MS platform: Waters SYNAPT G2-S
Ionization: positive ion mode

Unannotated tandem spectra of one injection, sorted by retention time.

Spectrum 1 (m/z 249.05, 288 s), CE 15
m/z: 65.96; 111.08; 120.41; 137.06; 138.93; 176.13; 190.08; 194.96; 206.96; 217.00; 246.65; 249.05; 249.05
rel. int.: 40; 90; 37; 50; 45; 56; 69; 40; 40; 69; 69; 100; 55

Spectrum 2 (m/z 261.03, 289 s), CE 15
m/z: 78.98; 92.05; 102.98; 103.97; 104.93; 118.05; 122.95; 123.00; 128.03; 135.00; 136.94; 138.94; 139.94; 146.94; 146.98; 162.97; 175.97; 188.99; 190.96; 190.97; 200.98; 203.07; 205.01; 221.03; 245.11; 249.51; 261.03; 261.05
rel. int.: 17; 20; 11; 20; 11; 20; 100; 13; 39; 14; 21; 23; 22; 14; 20; 65; 15; 15; 21; 48; 14; 15; 11; 16; 11; 16; 18; 18

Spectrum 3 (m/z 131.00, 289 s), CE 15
m/z: 112.99
rel. int.: 100

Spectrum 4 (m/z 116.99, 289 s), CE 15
m/z: 51.45; 53.87; 55.46; 56.08; 56.66; 58.46; 60.25; 60.74; 60.93; 62.67; 65.39; 68.64; 69.88; 73.09; 74.25; 74.82; 77.00; 78.60; 78.95; 84.99; 87.92; 94.27; 98.06; 99.07; 104.81; 107.57; 114.06; 116.99
rel. int.: 57; 44; 36; 32; 38; 65; 38; 45; 43; 38; 79; 72; 33; 70; 46; 47; 36; 47; 63; 33; 100; 37; 37; 36; 61; 46; 52; 35

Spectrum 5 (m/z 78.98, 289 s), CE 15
m/z: 56.53; 59.06
rel. int.: 100; 40

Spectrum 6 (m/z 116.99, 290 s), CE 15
m/z: 78.98; 83.96; 116.99
rel. int.: 75; 80; 100

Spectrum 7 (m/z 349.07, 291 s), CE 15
m/z: 66.64; 69.88; 76.32; 78.98; 79.05; 81.06; 100.25; 102.98; 103.67; 105.06; 116.54; 122.94; 128.74; 138.94; 157.95; 162.39; 162.97; 164.95; 190.97; 196.99; 200.98; 201.62; 203.32; 205.01; 218.99; 219.99; 261.03; 338.75
rel. int.: 75; 27; 27; 37; 27; 47; 29; 36; 27; 34; 48; 64; 31; 67; 52; 27; 87; 91; 46; 29; 56; 34; 36; 30; 100; 51; 89; 28

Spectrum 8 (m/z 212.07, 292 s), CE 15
m/z: 54.62; 56.05; 77.99; 86.03; 87.37; 111.08; 129.10; 142.37; 152.10; 154.40; 156.95; 172.07; 173.06; 176.06; 176.95; 179.02
rel. int.: 16; 95; 11; 30; 32; 12; 14; 25; 22; 20; 12; 23; 25; 16; 15; 100

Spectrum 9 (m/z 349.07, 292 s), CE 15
m/z: 79.04; 79.05; 107.07; 120.04; 122.95; 131.01; 136.96; 138.94; 140.95; 144.46; 156.95; 162.97; 164.95; 172.96; 176.99; 180.98; 190.96; 194.96; 200.98; 205.40; 218.99; 259.75; 261.03; 262.17; 265.05; 319.13; 331.99; 349.18
rel. int.: 39; 17; 15; 15; 70; 34; 22; 71; 37; 20; 34; 36; 38; 29; 26; 18; 58; 21; 25; 15; 100; 22; 52; 23; 15; 15; 15; 25

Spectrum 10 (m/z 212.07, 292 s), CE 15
m/z: 71.18; 78.98; 92.07; 103.01; 110.06; 123.00; 125.08; 132.06; 138.94; 138.94; 141.11; 159.09; 164.95; 165.11; 167.46; 191.85; 196.11; 212.17; 212.18
rel. int.: 71; 81; 54; 41; 100; 59; 69; 59; 23; 78; 85; 87; 41; 67; 56; 36; 41; 54; 51

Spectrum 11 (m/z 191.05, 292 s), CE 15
m/z: 50.65; 51.07; 55.12; 60.08; 61.92; 73.16; 75.62; 76.38; 77.00; 79.86; 83.71; 87.02; 90.92; 100.32; 105.32; 109.77; 111.06; 113.04; 117.15; 119.52; 120.38; 152.52; 161.88; 163.65; 173.33; 180.16; 187.18; 187.92
rel. int.: 70; 30; 100; 54; 34; 33; 34; 34; 31; 33; 44; 28; 33; 46; 99; 51; 30; 31; 51; 34; 30; 35; 31; 34; 49; 38; 31; 44

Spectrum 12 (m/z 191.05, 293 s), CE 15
m/z: 62.99; 76.38; 78.98; 79.98; 89.00; 99.98; 100.36; 101.00; 103.24; 106.99; 109.07; 116.99; 117.02; 119.81; 123.06; 129.02; 131.00; 133.02; 133.99; 137.10; 148.96; 150.60; 150.81; 157.39; 158.02; 160.91; 163.08; 175.19
rel. int.: 22; 24; 64; 36; 42; 36; 34; 51; 100; 28; 82; 30; 24; 24; 42; 43; 49; 87; 37; 46; 31; 30; 25; 43; 30; 24; 25; 24
